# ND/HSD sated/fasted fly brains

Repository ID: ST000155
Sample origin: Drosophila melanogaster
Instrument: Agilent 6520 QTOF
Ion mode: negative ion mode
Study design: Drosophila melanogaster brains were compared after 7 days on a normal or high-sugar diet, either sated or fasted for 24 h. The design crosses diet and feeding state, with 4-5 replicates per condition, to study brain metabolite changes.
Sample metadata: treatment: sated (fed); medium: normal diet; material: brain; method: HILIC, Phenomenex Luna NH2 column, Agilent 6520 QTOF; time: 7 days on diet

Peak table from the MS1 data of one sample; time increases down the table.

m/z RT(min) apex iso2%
233.043 6.15 9.1e2 -
247.045 6.17 2.0e3 -
285.046 6.17 9.3e2 -
115.068 6.22 1.0e3 -
233.046 6.22 9.3e2 -
299.078 6.23 1.2e3 -
192.903 6.23 1.0e3 -
261.054 6.23 8.4e2 -
210.920 6.25 1.9e3 -
285.096 6.28 1.4e3 -
194.939 6.30 1.8e3 -
180.034 6.33 1.3e3 -
156.945 6.33 1.0e3 -
215.035 6.33 9.5e2 -
270.882 6.35 1.1e3 -
176.981 6.35 1.0e3 -
124.991 6.37 3.0e3 -
157.236 6.38 9.0e2 -
210.923 6.43 1.6e3 -
148.044 6.45 2.7e3 -
261.057 6.45 8.6e2 -
115.069 6.47 1.1e3 -
983.997 6.48 1.2e3 -
120.038 6.48 8.5e2 -
155.946 6.52 1.3e3 -
171.011 6.52 1.1e3 -
380.084 6.53 9.4e2 -
285.099 6.60 1.7e3 -
337.216 6.60 9.0e2 -
336.899 6.62 1.2e3 -
453.093 6.63 8.5e2 -
337.212 6.65 1.2e3 -
110.976 6.67 1.2e3 -
185.156 6.68 8.1e2 -
256.238 6.70 8.9e2 -
192.904 6.77 1.1e3 -
176.045 6.82 1.7e3 -
179.055 6.82 1.3e3 -
210.923 6.85 1.3e3 -
378.089 6.88 1.9e3 -
